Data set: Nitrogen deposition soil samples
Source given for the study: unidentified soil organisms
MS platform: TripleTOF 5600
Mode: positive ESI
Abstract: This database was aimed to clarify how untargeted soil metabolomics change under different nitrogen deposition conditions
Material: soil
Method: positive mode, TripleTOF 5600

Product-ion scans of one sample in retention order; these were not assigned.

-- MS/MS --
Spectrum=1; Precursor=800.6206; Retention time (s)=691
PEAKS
100.114/3%
151.061/2%
184.074/33%
265.256/2%
325.268/2%
339.290/86%
384.330/19%
401.354/19%
523.463/4%
603.531/76%
621.526/3%
621.550/9%
647.647/5%
665.548/3%
665.589/70%
683.606/11%
701.618/35%
800.611/100%

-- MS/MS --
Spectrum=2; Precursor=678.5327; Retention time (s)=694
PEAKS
89.060/1%
110.036/2%
133.089/2%
151.061/100%
152.064/19%
291.232/2%
374.333/2%
416.396/3%
463.367/3%
549.478/8%
549.506/2%
593.516/3%
617.563/2%
619.489/1%
619.521/6%
643.573/2%
660.613/4%
661.447/3%

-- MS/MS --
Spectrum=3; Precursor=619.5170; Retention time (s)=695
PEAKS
94.069/4%
255.147/2%
256.247/2%
297.189/2%
332.296/41%
334.247/4%
335.246/4%
339.247/4%
352.255/3%
374.339/38%
381.296/7%
398.363/6%
416.388/61%
540.534/3%
577.472/2%
601.436/2%
601.467/12%
619.519/100%

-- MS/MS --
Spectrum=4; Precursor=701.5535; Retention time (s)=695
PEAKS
105.071/2%
117.071/2%
131.086/3%
145.102/1%
353.285/1%
355.300/7%
367.299/3%
384.326/51%
401.353/41%
665.596/100%
666.598/2%
683.607/23%

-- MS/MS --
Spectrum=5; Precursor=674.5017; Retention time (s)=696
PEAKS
105.070/3%
131.084/3%
133.086/2%
145.101/2%
229.192/2%
265.163/1%
355.307/1%
358.310/34%
367.299/2%
375.336/8%
375.361/1%
384.324/28%
401.352/16%
639.577/100%
657.476/7%
657.594/23%
657.628/3%
674.510/1%

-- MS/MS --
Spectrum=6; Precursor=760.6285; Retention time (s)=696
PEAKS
105.070/1%
282.051/1%
355.301/4%
367.301/1%
384.327/32%
401.352/31%
580.574/1%
598.570/2%
665.595/100%
683.605/23%
701.614/56%

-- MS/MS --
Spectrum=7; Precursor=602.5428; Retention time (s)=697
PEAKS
89.060/27%
133.091/25%
177.112/19%
221.135/32%
306.303/100%
578.568/34%

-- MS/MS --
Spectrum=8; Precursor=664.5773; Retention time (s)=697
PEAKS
335.253/14%
365.363/25%
374.340/37%
381.396/100%
383.406/20%
416.389/58%
496.282/23%
552.331/18%
608.409/25%
618.491/13%
618.554/26%
619.521/77%
646.603/23%
646.625/78%
646.654/75%
647.581/20%
647.641/98%
664.573/93%

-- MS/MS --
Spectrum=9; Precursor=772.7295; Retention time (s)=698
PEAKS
384.323/49%
401.360/40%
414.388/13%
456.417/45%
473.454/24%
592.560/51%
610.596/18%
665.607/9%
667.606/30%
695.642/60%
695.671/14%
704.618/28%
704.645/22%
713.662/62%
737.682/100%
737.713/33%
755.691/42%
772.734/12%

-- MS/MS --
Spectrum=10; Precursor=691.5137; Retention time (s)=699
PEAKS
110.034/2%
151.062/100%
606.540/2%
630.535/1%
691.513/80%

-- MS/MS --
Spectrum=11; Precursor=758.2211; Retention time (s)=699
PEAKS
73.048/3%
147.067/8%
207.034/5%
221.085/13%
267.002/3%
281.052/53%
295.107/2%
299.063/2%
324.991/1%
326.967/5%
341.020/25%
355.070/14%
400.984/2%
415.039/14%
429.088/22%
475.006/1%
503.108/30%
758.219/100%

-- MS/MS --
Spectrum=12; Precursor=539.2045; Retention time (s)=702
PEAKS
73.047/10%
149.060/19%
222.085/12%
223.066/7%
224.071/13%
281.045/30%
282.053/47%
282.282/65%
283.044/24%
283.058/13%
283.278/45%
283.291/26%
284.048/60%
300.077/31%
329.964/28%
343.002/12%
506.103/22%
539.198/100%

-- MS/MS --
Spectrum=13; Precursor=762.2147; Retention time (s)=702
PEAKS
281.053/12%
283.045/11%
313.265/9%
343.011/10%
373.199/10%
385.333/11%
402.348/22%
403.362/11%
417.034/9%
663.580/24%
666.618/28%
667.600/100%
681.593/28%
684.609/14%
702.621/15%
703.623/51%
745.364/19%
762.211/60%

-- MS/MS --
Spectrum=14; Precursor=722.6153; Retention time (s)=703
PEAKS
439.201/22%
495.256/32%
550.491/65%
593.548/32%
625.575/26%
643.591/40%
643.626/37%
645.628/100%
649.652/80%
659.651/27%
663.454/61%
663.631/61%
664.579/78%
667.590/81%
669.574/27%
704.633/42%
705.467/45%
705.573/28%

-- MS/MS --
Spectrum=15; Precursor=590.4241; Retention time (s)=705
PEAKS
71.089/4%
121.065/4%
129.056/7%
155.072/8%
173.082/17%
177.119/4%
201.110/10%
227.123/4%
247.208/5%
304.294/6%
326.323/4%
335.259/8%
373.187/22%
447.260/5%
572.536/5%
573.287/100%
573.396/28%
574.279/5%

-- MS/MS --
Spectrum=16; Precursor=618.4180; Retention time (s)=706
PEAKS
111.042/9%
129.054/10%
133.086/8%
183.099/13%
201.112/36%
247.214/8%
277.181/8%
284.267/6%
334.241/61%
352.250/24%
401.219/38%
529.255/8%
582.450/9%
600.461/100%
600.518/18%
601.303/16%
601.345/9%
618.416/53%

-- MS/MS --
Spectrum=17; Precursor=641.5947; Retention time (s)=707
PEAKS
81.070/1%
83.086/1%
105.070/21%
122.097/3%
219.208/1%
266.247/4%
346.319/2%
358.308/74%
375.339/24%
386.342/78%
403.369/22%
557.240/1%
623.458/2%
641.591/100%

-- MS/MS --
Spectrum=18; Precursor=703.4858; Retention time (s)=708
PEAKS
105.071/5%
355.301/3%
358.309/4%
384.324/15%
385.329/37%
386.336/34%
387.346/25%
401.355/13%
402.353/30%
403.359/18%
404.372/10%
640.575/3%
665.611/3%
667.601/94%
668.615/100%
685.615/20%
686.625/40%
703.494/4%

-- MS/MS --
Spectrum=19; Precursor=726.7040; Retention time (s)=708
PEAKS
100.113/4%
364.353/8%
381.382/30%
384.329/7%
385.329/2%
386.344/13%
387.361/2%
401.353/2%
537.486/2%
645.623/100%
649.644/3%
663.637/17%
663.669/2%
667.609/22%
667.649/2%
667.673/4%
681.648/73%
703.625/17%

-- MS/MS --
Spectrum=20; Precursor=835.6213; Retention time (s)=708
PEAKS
116.969/6%
134.978/2%
152.993/3%
195.037/100%
364.361/2%
381.381/11%
381.404/4%
415.220/1%
575.516/9%
645.624/15%
665.497/7%
667.634/3%
726.585/2%
726.623/9%
835.616/76%

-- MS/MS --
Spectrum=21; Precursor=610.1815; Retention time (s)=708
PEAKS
73.048/10%
147.065/8%
149.043/2%
221.084/22%
250.962/2%
266.996/29%
281.048/28%
281.069/1%
325.268/3%
326.976/1%
339.022/3%
355.068/100%
400.989/18%
415.037/15%
578.543/3%
592.557/10%
592.578/12%
610.176/49%

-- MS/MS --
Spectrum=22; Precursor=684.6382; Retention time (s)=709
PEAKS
105.072/6%
122.098/3%
355.070/4%
355.296/4%
384.326/25%
385.319/3%
385.339/3%
386.340/33%
401.351/14%
402.357/3%
403.362/11%
429.087/3%
648.647/4%
663.584/6%
666.582/9%
666.614/11%
667.610/100%
668.620/4%

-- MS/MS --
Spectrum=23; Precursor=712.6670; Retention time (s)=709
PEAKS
105.071/23%
122.100/11%
382.377/12%
383.381/5%
384.327/19%
384.395/11%
386.339/59%
401.350/25%
403.368/8%
414.380/5%
645.640/8%
649.610/6%
649.656/7%
667.612/100%
667.668/16%
681.653/6%
695.649/4%
712.658/42%

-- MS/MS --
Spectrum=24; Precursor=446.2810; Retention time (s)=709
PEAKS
46.067/16%
60.082/32%
73.031/11%
74.099/100%
86.100/8%
130.123/9%
133.067/14%
187.082/11%

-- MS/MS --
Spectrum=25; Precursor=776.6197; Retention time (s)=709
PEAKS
184.077/10%
299.258/8%
327.288/100%
355.318/12%
358.302/11%
386.339/11%
401.347/8%
403.361/12%
579.527/91%
579.579/12%
597.576/13%
641.591/7%
665.599/18%
667.602/8%
703.616/39%
708.593/14%
718.596/7%
776.611/16%

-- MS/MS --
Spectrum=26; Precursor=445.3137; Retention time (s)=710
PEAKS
105.076/3%
445.312/100%

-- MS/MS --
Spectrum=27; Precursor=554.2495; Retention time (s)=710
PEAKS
74.064/5%
80.050/28%
117.088/5%
119.092/4%
121.063/8%
133.059/3%
134.069/4%
163.076/7%
164.078/3%
266.286/2%
298.273/100%
298.314/4%
312.326/8%
330.341/4%
330.383/4%
355.070/9%
536.530/44%
536.557/32%

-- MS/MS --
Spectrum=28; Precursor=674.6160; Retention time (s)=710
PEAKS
89.064/3%
91.054/2%
99.048/4%
105.072/2%
133.088/2%
177.118/1%
298.276/9%
355.303/8%
358.311/49%
375.341/19%
384.325/26%
401.359/21%
606.563/4%
638.576/2%
639.576/100%
657.477/3%
657.583/43%
657.638/4%

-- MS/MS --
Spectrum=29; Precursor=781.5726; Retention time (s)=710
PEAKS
195.038/1%
384.336/2%
511.337/4%
521.502/10%
646.640/8%
681.659/3%
682.648/23%
682.692/3%
723.593/57%
723.627/7%
781.577/100%

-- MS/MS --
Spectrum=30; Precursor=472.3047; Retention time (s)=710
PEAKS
55.060/5%
83.085/18%
100.113/100%

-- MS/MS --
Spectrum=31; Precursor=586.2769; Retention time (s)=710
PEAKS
85.105/14%
89.061/63%
95.088/18%
105.068/12%
117.090/12%
147.075/14%
163.074/43%
195.039/16%
299.259/39%
313.270/27%
327.268/20%
327.286/31%
327.306/14%
551.474/35%
551.494/35%
568.539/18%
569.420/54%
586.276/100%

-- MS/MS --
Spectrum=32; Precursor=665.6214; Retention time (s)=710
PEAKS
100.112/6%
117.138/1%
337.286/1%
355.297/2%
364.359/5%
366.366/3%
366.393/2%
367.296/1%
381.387/23%
383.398/20%
384.323/6%
401.352/5%
629.647/3%
645.605/2%
647.640/100%
648.669/3%

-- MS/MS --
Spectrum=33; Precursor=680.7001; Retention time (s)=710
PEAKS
100.114/14%
355.367/15%
364.356/18%
366.371/10%
381.386/65%
383.407/35%
607.394/17%
621.623/100%
645.592/10%
645.609/18%
645.636/96%
647.612/11%
647.665/29%
662.630/9%
662.661/6%
663.458/9%
663.618/27%
663.651/7%

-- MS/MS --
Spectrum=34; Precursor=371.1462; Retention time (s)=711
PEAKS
73.047/37%
81.071/4%
250.965/7%
355.060/20%
355.078/12%
371.148/100%

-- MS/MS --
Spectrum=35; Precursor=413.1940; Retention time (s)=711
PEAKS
82.944/9%
100.116/48%
101.107/29%
101.117/19%
189.016/53%
301.143/100%
301.152/34%
353.139/28%

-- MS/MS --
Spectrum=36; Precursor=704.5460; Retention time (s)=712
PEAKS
164.094/14%
357.298/1%
384.323/1%
385.331/1%
386.337/2%
387.334/1%
388.351/1%
402.352/1%
403.355/1%
404.370/1%
668.602/7%
669.610/7%
686.618/1%
687.616/3%
704.542/100%

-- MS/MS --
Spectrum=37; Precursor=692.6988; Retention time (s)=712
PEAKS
74.097/3%
100.112/4%
102.127/1%
164.092/10%
282.284/2%
364.349/15%
366.378/8%
381.381/18%
383.396/18%
395.185/3%
437.332/4%
563.506/15%
607.532/4%
621.631/4%
647.558/8%
647.645/100%
675.698/2%
692.703/9%

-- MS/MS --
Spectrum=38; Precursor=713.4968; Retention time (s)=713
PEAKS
105.070/6%
384.326/16%
385.329/14%
386.335/11%
386.352/5%
387.341/8%
401.351/16%
402.350/5%
404.370/8%
414.369/42%
431.394/15%
431.424/6%
466.465/15%
484.473/14%
484.491/13%
668.588/11%
668.621/44%
695.647/100%

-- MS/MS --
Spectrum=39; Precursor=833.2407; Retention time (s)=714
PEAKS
73.050/4%
195.034/2%
207.049/3%
221.081/5%
221.089/10%
222.084/5%
259.181/8%
281.037/4%
281.044/9%
281.062/6%
282.042/6%
283.012/8%
355.073/13%
355.088/7%
356.075/22%
414.381/10%
430.112/2%
833.244/100%

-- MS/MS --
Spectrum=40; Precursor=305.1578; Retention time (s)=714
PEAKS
58.068/16%
65.041/4%
91.055/32%
92.059/24%
212.242/10%
213.239/28%
305.155/100%

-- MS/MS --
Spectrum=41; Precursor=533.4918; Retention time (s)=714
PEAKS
73.029/1%
155.075/1%
173.079/2%
517.232/11%
533.488/100%

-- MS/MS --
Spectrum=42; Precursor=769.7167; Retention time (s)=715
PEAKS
384.329/23%
401.345/16%
401.370/28%
470.433/100%
665.594/38%
682.646/10%
689.567/8%
689.592/5%
689.633/39%
701.615/21%
751.670/11%
751.699/70%
751.737/27%

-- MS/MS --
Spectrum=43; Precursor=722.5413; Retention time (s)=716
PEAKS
131.071/20%
147.076/10%
175.093/34%
177.116/11%
279.195/22%
495.255/29%
607.379/32%
645.606/33%
645.630/22%
663.448/100%
663.624/22%
664.592/56%
667.625/45%
669.612/45%
704.667/46%
705.477/97%
705.509/11%
705.620/69%

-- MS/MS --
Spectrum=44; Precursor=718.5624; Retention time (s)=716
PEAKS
105.070/2%
117.071/1%
131.086/1%
355.298/6%
367.303/3%
384.327/46%
401.353/41%
506.445/2%
633.545/1%
638.488/2%
664.567/1%
665.595/100%
682.612/1%
683.607/16%
701.617/35%
718.564/14%

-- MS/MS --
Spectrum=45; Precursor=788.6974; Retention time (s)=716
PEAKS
355.284/10%
355.302/19%
367.295/11%
384.330/100%
401.338/6%
401.349/26%
401.371/17%
429.381/10%
665.594/62%
683.582/7%
693.630/45%
701.611/27%
703.617/61%
711.614/10%
729.635/37%
729.663/7%
753.727/20%
788.701/17%

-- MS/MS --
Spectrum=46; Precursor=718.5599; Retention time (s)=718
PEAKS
105.070/2%
131.086/2%
164.093/1%
355.299/4%
367.299/2%
384.326/41%
401.352/33%
665.595/100%
682.595/1%
683.606/22%
701.617/47%
718.559/14%

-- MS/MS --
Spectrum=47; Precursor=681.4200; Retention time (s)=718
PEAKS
100.113/5%
364.356/11%
381.384/38%
509.491/1%
627.616/1%
645.627/100%
663.637/29%
664.460/2%
681.413/11%

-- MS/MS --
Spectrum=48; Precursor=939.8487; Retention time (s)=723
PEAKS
355.296/2%
358.310/17%
375.336/15%
384.324/13%
401.352/17%
639.579/100%
665.596/3%
921.829/16%
922.826/1%
939.839/83%

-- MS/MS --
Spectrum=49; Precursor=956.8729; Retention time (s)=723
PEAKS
355.295/3%
358.311/12%
375.333/11%
384.326/11%
401.356/9%
401.389/2%
616.553/3%
639.583/94%
640.590/2%
665.604/3%
921.798/9%
921.827/15%
939.841/100%
940.846/1%

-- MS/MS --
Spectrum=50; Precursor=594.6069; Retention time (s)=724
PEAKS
95.085/1%
256.263/11%
320.330/9%
324.327/1%
334.347/1%
338.342/17%
352.351/1%
356.351/4%
558.557/7%
576.568/100%
577.580/1%

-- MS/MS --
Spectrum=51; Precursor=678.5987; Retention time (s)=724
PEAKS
89.058/1%
291.241/2%
372.322/14%
535.313/11%
549.486/3%
549.509/12%
661.449/13%
678.590/100%

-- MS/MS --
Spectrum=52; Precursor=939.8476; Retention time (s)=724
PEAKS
105.077/2%
358.291/2%
358.309/11%
375.333/17%
384.325/14%
401.357/11%
639.580/100%
701.625/2%
921.789/4%
921.817/4%
921.849/11%
939.862/28%

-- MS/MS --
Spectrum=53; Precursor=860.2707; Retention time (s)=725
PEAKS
46.069/5%
116.967/4%
195.031/12%
384.336/2%
616.546/17%
616.580/4%
648.647/32%
666.634/17%
666.656/13%
666.683/13%
724.579/7%
724.631/7%
843.701/2%
860.270/100%

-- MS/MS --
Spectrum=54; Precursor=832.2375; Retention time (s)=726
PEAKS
73.049/2%
147.067/4%
207.033/4%
221.085/15%
267.000/6%
281.053/23%
295.104/2%
326.966/3%
341.019/11%
355.071/72%
400.985/4%
415.034/8%
429.086/9%
489.059/2%
503.105/11%
577.123/4%
815.201/2%
832.239/100%

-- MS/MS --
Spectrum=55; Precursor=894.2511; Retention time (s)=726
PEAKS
80.051/100%
207.037/5%
221.079/47%
267.002/6%
281.055/61%
326.966/10%
341.017/5%
355.056/29%
355.074/56%
400.986/15%
724.576/41%
724.617/15%
832.210/22%

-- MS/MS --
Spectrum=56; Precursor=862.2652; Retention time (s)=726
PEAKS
46.074/3%
862.272/100%

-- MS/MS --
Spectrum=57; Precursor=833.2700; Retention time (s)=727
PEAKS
147.065/8%
207.032/8%
221.084/25%
222.085/9%
267.000/9%
267.999/7%
281.051/38%
282.052/20%
341.019/10%
342.014/10%
355.070/100%
356.069/75%
415.031/12%
416.038/13%
429.082/8%
430.088/16%
503.106/11%
504.103/13%

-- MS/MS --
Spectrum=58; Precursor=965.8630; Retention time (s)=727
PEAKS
381.379/5%
384.325/20%
401.336/4%
401.353/14%
619.604/7%
620.607/8%
620.641/6%
645.597/5%
646.632/15%
647.622/19%
665.599/100%
920.848/4%
920.896/18%
920.940/4%
929.890/5%
947.846/12%
947.879/10%
947.928/4%

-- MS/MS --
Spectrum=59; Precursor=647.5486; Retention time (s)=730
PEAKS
100.116/2%
257.132/2%
297.191/2%
339.237/3%
347.175/2%
353.247/1%
360.326/41%
366.370/3%
381.286/11%
381.381/9%
383.400/10%
402.373/42%
426.417/5%
444.420/70%
445.424/2%
605.509/4%
630.436/1%
647.549/100%

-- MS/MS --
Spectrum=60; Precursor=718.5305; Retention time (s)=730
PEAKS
105.071/1%
131.087/2%
355.300/5%
367.298/2%
384.326/45%
401.353/34%
665.596/100%
683.606/22%
701.618/45%
